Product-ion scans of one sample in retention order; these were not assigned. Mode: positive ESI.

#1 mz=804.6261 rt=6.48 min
m/z	Intensität
184.0730	366
605.5538	79
621.4796	93
675.9376	40
745.4819	68
746.5671	498
782.5829	65
783.5674	79
784.5840	999
785.5875	125

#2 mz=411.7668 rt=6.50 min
m/z	Intensität
163.0162	45
295.1943	59
319.1942	111
337.2052	38
345.2094	999
363.2182	45
411.7710	172

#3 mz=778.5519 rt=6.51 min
m/z	Intensität
184.0736	154
579.5341	210
637.5155	397
720.5675	13
731.5970	31
758.5872	20
772.5848	56
778.5635	999

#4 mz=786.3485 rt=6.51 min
m/z	Intensität
125.0008	61
184.0739	999
185.0767	429
186.0785	185
784.0702	97

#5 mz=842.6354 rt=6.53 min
m/z	Intensität
184.0737	130
784.5805	999
842.6335	134

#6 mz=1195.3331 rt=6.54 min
m/z	Intensität
184.0740	45
784.5818	427
785.5873	614
786.5887	453
787.5939	154
797.5892	25
803.5599	23
809.5818	29
822.5309	21
1195.3435	999

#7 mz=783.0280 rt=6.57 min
m/z	Intensität
184.0731	999
185.0759	57

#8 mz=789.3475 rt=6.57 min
m/z	Intensität
184.0730	240
730.4841	154
731.6012	999

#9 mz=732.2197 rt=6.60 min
m/z	Intensität
125.0006	47
184.0740	999
185.0766	236
714.5944	68
730.2571	43

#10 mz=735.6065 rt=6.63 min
m/z	Intensität
125.0002	70
184.0738	999
185.0766	421
497.3427	31
733.2153	111

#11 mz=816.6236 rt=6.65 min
m/z	Intensität
184.0734	250
631.5656	50
756.5507	44
758.5637	999

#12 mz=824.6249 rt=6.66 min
m/z	Intensität
184.0738	271
766.5671	999

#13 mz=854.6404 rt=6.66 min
m/z	Intensität
184.0736	110
796.5778	999
854.6355	275

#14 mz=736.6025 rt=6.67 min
m/z	Intensität
184.0740	999
185.0768	340
186.0779	150
734.2156	54

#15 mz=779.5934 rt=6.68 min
m/z	Intensität
184.0729	358
478.3251	352
504.3426	517
577.5199	225
596.5398	658
638.5247	282
720.5262	999
760.5809	346
768.5925	274
772.5848	116

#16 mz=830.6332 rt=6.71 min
m/z	Intensität
184.0733	249
760.5990	53
771.5095	31
772.5814	999

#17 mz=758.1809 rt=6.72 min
m/z	Intensität
184.0736	999
185.0757	92

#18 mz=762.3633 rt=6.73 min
m/z	Intensität
125.0002	63
184.0733	999
185.0759	478
186.0777	233
760.1426	102

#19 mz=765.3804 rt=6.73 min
m/z	Intensität
184.0732	801
185.0769	386
186.0786	518
187.0790	173
188.0825	89
579.5330	160
580.5367	999
624.5129	91
761.5732	108
762.5959	222

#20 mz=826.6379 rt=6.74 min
m/z	Intensität
184.0735	276
766.5906	60
768.5853	999
826.6480	513

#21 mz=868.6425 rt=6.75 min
m/z	Intensität
184.0732	108
810.5955	999
868.6509	160

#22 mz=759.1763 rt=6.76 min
m/z	Intensität
184.0736	999
185.0767	164

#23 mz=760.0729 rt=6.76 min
m/z	Intensität
86.0980	43
125.0003	100
184.0734	999
184.8501	40
184.9628	81
185.0697	39
185.1684	38
496.3372	69
577.5121	33
758.1469	167

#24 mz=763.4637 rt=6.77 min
m/z	Intensität
184.0736	999
185.0766	421
186.0776	307
187.0809	43
761.1464	75

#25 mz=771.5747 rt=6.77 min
m/z	Intensität
184.0733	955
185.0761	139
577.5168	43
599.4992	120
723.4842	162
760.5822	999
761.5887	138
762.5840	47
763.5887	40

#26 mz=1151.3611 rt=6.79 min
m/z	Intensität
184.0735	63
723.4942	67
760.5810	798
761.5830	112
782.5632	999
783.5705	114
1151.3615	223

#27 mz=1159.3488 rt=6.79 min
m/z	Intensität
184.0723	23
760.5836	293
761.5828	258
762.5872	193
763.5916	65
764.6068	17
779.5588	15
798.6022	35
834.5905	20
1159.3342	999

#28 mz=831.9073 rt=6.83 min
m/z	Intensität
184.0742	531
185.0758	72
649.5170	67
772.5733	63
773.5222	40
773.5837	188
773.6269	54
810.5937	999
811.6010	976
812.5940	121

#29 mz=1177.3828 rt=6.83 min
m/z	Intensität
184.0738	115
760.5818	999
761.5839	280
782.5629	228
783.5717	158
786.5963	196
808.5759	161
810.5900	104
811.5974	102
834.5934	453

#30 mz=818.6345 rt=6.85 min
m/z	Intensität
184.0736	280
760.5810	999
810.5984	526

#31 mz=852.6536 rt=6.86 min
m/z	Intensität
184.0748	159
792.6166	50
794.5976	999
834.5839	60
834.6133	68
852.6498	116

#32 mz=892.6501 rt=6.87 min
m/z	Intensität
184.0729	91
834.5932	999
892.6417	141

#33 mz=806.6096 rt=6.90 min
m/z	Intensität
184.0726	379
786.5958	999

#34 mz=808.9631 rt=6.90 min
m/z	Intensität
146.9817	105
184.0734	970
603.5342	212
625.5135	911
749.5093	999
750.5102	76
786.6028	274
787.6036	460
788.6013	473
789.6032	227

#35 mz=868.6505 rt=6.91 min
m/z	Intensität
184.0729	112
810.5991	999
868.6472	163

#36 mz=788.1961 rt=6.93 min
m/z	Intensität
125.0001	68
184.0737	999
185.0762	343
186.0774	82
785.0732	40
786.0776	37

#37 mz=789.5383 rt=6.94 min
m/z	Intensität
124.9998	32
184.0736	999
185.0764	468
186.0774	346
187.0806	44
787.0730	93

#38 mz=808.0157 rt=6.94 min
m/z	Intensität
184.0733	887
185.0760	102
603.5321	41
625.5146	185
651.5332	36
749.5110	263
786.5981	804
787.5983	999
788.6042	334

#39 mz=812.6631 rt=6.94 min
m/z	Intensität
125.0000	43
184.0736	999
185.0765	380
186.0782	153
810.0042	100

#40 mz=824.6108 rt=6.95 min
m/z	Intensität
162.9563	13
184.0724	129
765.4820	123
821.9767	6
824.6021	999

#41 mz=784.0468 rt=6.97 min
m/z	Intensität
184.0740	999
185.0759	71
760.5714	40

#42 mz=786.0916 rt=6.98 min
m/z	Intensität
86.0990	40
125.0016	98
184.0747	999
184.8514	32
184.9644	76
185.1699	33
502.3273	33
524.3705	74
784.0814	182

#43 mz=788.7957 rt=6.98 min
m/z	Intensität
125.0008	66
184.0745	999
185.0771	530
186.0789	276
786.0766	158

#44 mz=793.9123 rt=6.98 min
m/z	Intensität
184.0752	126
651.5350	59
652.5341	999
653.5426	31
786.5956	58
787.6044	34

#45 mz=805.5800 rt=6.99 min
m/z	Intensität
184.0743	64
185.0781	17
502.3292	101
506.3593	91
603.5339	38
663.4359	29
746.5157	17
765.4683	17
786.5972	66
805.5684	999

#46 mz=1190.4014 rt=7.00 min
m/z	Intensität
184.0730	71
749.4985	44
774.5989	72
786.5961	954
787.6011	210
788.6070	39
808.5785	999
809.5798	127

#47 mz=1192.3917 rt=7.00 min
m/z	Intensität
184.0743	143
786.5952	999
787.6040	678
788.5762	72
788.6111	148
808.5744	301
809.5784	212
810.5973	447
811.5948	352
812.6082	198

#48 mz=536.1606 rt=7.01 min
m/z	Intensität
147.0655	100
207.0327	73
281.0520	934
299.0594	106
326.9685	168
341.0212	130
415.0370	266
503.1128	368
519.1415	274
536.1613	999

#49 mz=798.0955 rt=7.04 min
m/z	Intensität
184.0731	999
185.0764	61
625.5178	45
626.5153	30
749.5062	50
786.5947	316
787.5983	266

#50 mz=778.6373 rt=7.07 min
m/z	Intensität
184.0730	179
637.5522	55
720.5878	999

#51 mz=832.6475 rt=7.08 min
m/z	Intensität
184.0733	141
649.5148	119
773.5074	125
774.5993	999

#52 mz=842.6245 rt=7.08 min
m/z	Intensität
184.0731	120
659.5294	35
739.4564	117
782.4992	366
783.5250	94
784.5802	999
834.5909	36

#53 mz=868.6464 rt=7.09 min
m/z	Intensität
184.0734	100
810.5997	999
868.6349	248

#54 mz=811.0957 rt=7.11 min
m/z	Intensität
184.0736	999
185.0770	69
786.5988	101
787.6021	82
808.5771	102
809.5817	110
811.0914	62

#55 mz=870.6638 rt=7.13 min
m/z	Intensität
184.0745	108
812.6119	999
870.6660	136

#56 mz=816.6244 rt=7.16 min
m/z	Intensität
184.0734	106
185.0765	34
186.0781	33
187.0804	7
633.5217	16
757.5089	76
758.5649	198
816.6200	999

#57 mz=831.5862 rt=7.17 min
m/z	Intensität
184.0729	108
506.3550	44
528.3360	78
629.5513	39
689.4510	24
772.6065	38
773.6214	331
791.4828	27
812.5936	37
831.5917	999

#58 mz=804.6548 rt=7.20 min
m/z	Intensität
184.0734	167
253.0885	100
746.6008	999
804.6470	204

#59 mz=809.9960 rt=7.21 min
m/z	Intensität
184.0733	999
626.5227	48
626.5687	136
748.5493	37
749.5554	50
750.5038	66
750.5599	191
750.6116	36
785.6603	80
807.6238	122

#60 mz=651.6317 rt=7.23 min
m/z	Intensität
264.2668	377
282.2777	53
516.5159	81
534.5206	999
552.5305	293
651.6393	167

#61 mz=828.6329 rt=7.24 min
m/z	Intensität
184.0726	157
770.6017	999

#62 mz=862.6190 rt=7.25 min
m/z	Intensität
184.0730	104
679.5661	8
762.5811	13
762.6075	21
763.5983	237
781.5912	9
803.5391	10
804.6309	7
818.5760	8
862.6180	999

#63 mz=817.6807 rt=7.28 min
m/z	Intensität
184.0736	304
759.5602	134
759.6342	999
817.6758	770

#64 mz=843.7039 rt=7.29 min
m/z	Intensität
184.0735	210
785.5742	36
785.6508	999
843.6970	210

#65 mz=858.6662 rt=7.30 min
m/z	Intensität
184.0744	94
799.5352	38
800.6119	999
858.6734	128

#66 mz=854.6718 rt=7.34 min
m/z	Intensität
184.0745	111
796.6185	999
854.6673	132

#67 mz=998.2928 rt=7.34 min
m/z	Intensität
341.0185	152
355.0685	480
371.0982	551
429.0913	301
445.1183	247
503.0895	181
788.6252	140
963.2169	130
963.2773	212
998.2947	999

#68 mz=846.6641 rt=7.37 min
m/z	Intensität
184.0743	134
788.6108	999
846.6562	192

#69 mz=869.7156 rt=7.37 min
m/z	Intensität
184.0740	187
811.6641	999
869.7109	144

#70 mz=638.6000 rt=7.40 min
m/z	Intensität
279.1107	32
283.2643	134
311.2942	145
335.1750	41
453.1242	54
509.1853	238
565.2462	148
621.3062	944
638.6061	999

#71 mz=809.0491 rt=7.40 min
m/z	Intensität
184.0731	702
624.5690	198
625.5684	690
626.5846	106
667.5659	89
748.5618	167
749.5649	999
750.5728	190
783.6287	94
784.5930	115

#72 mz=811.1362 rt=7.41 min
m/z	Intensität
125.0001	39
184.0738	999
793.6542	85
809.0634	55

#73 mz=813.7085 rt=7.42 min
m/z	Intensität
125.0003	33
184.0741	999
185.0768	358
186.0780	122
795.6605	85
811.0551	71

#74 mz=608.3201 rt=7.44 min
m/z	Intensität
280.1196	34
311.2556	40
313.2747	111
336.1802	33
337.1826	40
337.2764	49
339.2881	40
573.4847	277
591.5030	49
608.3224	999

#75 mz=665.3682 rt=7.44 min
m/z	Intensität
159.0806	145
215.1447	205
297.1296	127
315.1404	104
511.1989	257
548.5424	94
567.2637	999
605.3131	91
623.3265	565
665.3737	533

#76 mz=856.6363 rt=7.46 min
m/z	Intensität
184.0733	175
796.6350	95
797.6242	30
798.6348	999
856.6437	711

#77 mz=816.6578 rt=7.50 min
m/z	Intensität
184.0738	803
185.0759	180
186.0771	66
758.5670	999
811.6502	34

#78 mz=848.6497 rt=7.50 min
m/z	Intensität
184.0739	152
665.5959	6
789.6023	27
790.6196	129
848.6508	999

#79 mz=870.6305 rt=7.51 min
m/z	Intensität
184.0728	126
811.5601	62
812.6172	999
870.6392	501

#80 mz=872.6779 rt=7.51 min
m/z	Intensität
184.0734	105
814.6267	999
872.6697	277

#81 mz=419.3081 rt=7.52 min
m/z	Intensität
71.0859	37
149.0247	130
162.9462	222
195.0350	68
222.0280	51
250.2538	54
299.0103	59
314.9814	207
410.3128	142
419.3120	999

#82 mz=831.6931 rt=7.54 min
m/z	Intensität
184.0741	348
773.6517	756
831.6904	999

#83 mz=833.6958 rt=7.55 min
m/z	Intensität
184.0730	258
185.0779	63
639.4918	42
650.5225	43
650.5777	530
774.5729	999
775.6542	826

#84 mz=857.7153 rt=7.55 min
m/z	Intensität
184.0740	149
799.6589	999

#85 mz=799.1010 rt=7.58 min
m/z	Intensität
184.0734	999
217.0178	61
411.0463	102
605.0717	32
781.6537	44
799.1046	48

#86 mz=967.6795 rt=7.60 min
m/z	Intensität
184.0733	136
773.6465	999
967.6716	238

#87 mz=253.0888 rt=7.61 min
m/z	Intensität
59.0636	445
116.9691	690
134.9785	65
195.0367	999
253.0894	117

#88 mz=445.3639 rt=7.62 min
m/z	Intensität
59.0630	430
151.0787	418
165.0859	281
195.0354	999
217.0216	287
231.1430	370
307.2979	256
385.3511	286
417.3861	596
428.3521	403

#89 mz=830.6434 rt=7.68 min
m/z	Intensität
184.0732	445
185.0780	51
647.5024	39
650.6360	31
667.6312	34
668.6334	68
770.5969	79
772.6169	999

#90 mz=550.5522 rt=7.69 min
m/z	Intensität
207.0343	18
221.0837	93
266.2849	272
268.3087	39
284.2921	138
295.1026	16
369.1042	30
532.5439	156
532.5652	21
550.5511	999

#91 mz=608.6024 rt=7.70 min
m/z	Intensität
59.0643	136
384.1518	148
439.1900	202
440.2091	229
496.2635	873
496.2847	210
551.3306	210
552.3362	999
590.6067	100
608.5959	598

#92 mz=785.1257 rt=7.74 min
m/z	Intensität
184.0729	999
389.3018	37
497.3327	31
644.5544	35
767.6591	95

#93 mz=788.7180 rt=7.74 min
m/z	Intensität
125.0008	62
184.0737	999
184.9631	33
185.0766	347
770.6586	158
786.1440	96

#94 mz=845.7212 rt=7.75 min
m/z	Intensität
184.0738	207
787.6638	999
845.7153	142

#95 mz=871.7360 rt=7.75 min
m/z	Intensität
184.0736	191
813.6782	999
871.7328	133

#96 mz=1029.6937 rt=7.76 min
m/z	Intensität
776.5993	123
835.6626	999
1029.6880	120

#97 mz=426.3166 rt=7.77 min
m/z	Intensität
86.0981	15
118.9212	19
136.9334	14
162.9459	154
180.9588	23
222.0190	47
240.0314	24
264.2692	110
417.3142	173
426.3182	999

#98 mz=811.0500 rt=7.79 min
m/z	Intensität
184.0734	178
626.5861	149
627.5832	601
628.5894	31
750.5750	155
751.5732	999
752.5704	30

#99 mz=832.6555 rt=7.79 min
m/z	Intensität
184.0739	109
612.6010	60
630.6142	46
652.6155	27
670.6309	55
774.6304	800
803.1180	33
832.6550	999

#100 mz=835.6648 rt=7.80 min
m/z	Intensität
652.5969	139
776.5886	249
835.6601	999

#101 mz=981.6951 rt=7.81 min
m/z	Intensität
184.0736	142
787.6628	999
981.6888	223

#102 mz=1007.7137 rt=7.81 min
m/z	Intensität
184.0734	129
813.6790	999
1007.7010	223

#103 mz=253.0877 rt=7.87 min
m/z	Intensität
59.0636	392
116.9686	660
134.9795	50
152.9894	30
195.0368	999
253.0903	95

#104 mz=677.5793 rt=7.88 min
m/z	Intensität
59.0634	225
184.0713	27
579.5309	352
579.5733	25
677.5767	999

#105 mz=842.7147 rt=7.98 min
m/z	Intensität
59.0633	51
184.0726	642
264.2690	36
604.6091	41
766.6476	196
783.5546	38
784.5806	999
784.6459	55
824.6879	57
835.6587	103

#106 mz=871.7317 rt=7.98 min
m/z	Intensität
184.0733	166
811.6602	37
813.6790	999
871.7217	191

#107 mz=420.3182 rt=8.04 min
m/z	Intensität
149.0246	57
162.9460	143
240.0276	43
264.2685	106
288.1971	54
325.0367	61
385.3420	46
385.3649	42
411.3134	415
420.3216	999

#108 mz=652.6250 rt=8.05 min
m/z	Intensität
59.0632	147
337.2743	32
535.5635	27
553.5587	42
576.5588	27
616.5911	33
617.5411	38
634.5871	26
634.6171	172
652.6320	999

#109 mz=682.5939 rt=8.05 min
m/z	Intensität
88.0769	238
497.2529	24
553.3234	37
577.5720	26
609.3975	34
646.6315	77
664.6210	119
665.4517	218
665.4963	50
682.6028	999

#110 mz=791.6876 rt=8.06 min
m/z	Intensität
116.9705	13
184.0738	174
185.0779	42
186.0787	16
195.0348	189
196.0408	53
197.0442	17
606.5466	18
650.6481	12
791.6821	999

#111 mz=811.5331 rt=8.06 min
m/z	Intensität
184.0723	229
217.0186	477
262.2543	59
263.2577	39
613.6177	64
617.5106	999
630.6192	47
631.6131	264
752.5869	56
793.6687	577

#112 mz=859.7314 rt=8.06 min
m/z	Intensität
184.0738	165
801.6801	999
859.7217	208

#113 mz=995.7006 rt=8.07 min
m/z	Intensität
184.0729	129
801.6810	999
995.7076	228

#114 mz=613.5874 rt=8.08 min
m/z	Intensität
313.2741	348
314.2776	346
339.2893	317
340.2935	407
578.5195	999
596.5316	90

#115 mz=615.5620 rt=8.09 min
m/z	Intensität
313.2720	73
314.2764	154
315.2815	158
316.2850	87
340.2932	146
341.2961	168
342.2988	97
578.5229	88
580.5240	999
615.5615	315

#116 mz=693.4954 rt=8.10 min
m/z	Intensität
236.2395	135
295.1913	107
321.2102	640
339.2274	83
377.2389	161
558.5553	69
576.5614	284
576.5858	179
594.5809	155
633.4706	999

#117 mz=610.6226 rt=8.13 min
m/z	Intensität
59.0643	259
311.2550	226
313.2720	277
337.2764	215
339.2899	251
575.4977	999
575.5374	97
592.5818	109
592.6026	89
593.5067	120

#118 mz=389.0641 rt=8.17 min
m/z	Intensität
116.9689	277
134.9786	46
195.0364	999
371.0538	188
389.0661	73

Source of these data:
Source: Homo sapiens
Run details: method: QTOF positive mode; time: baseline before first ECT; material: blood plasma; treatment: electroconvulsive therapy; clinical group: treatment-resistant depression
Study: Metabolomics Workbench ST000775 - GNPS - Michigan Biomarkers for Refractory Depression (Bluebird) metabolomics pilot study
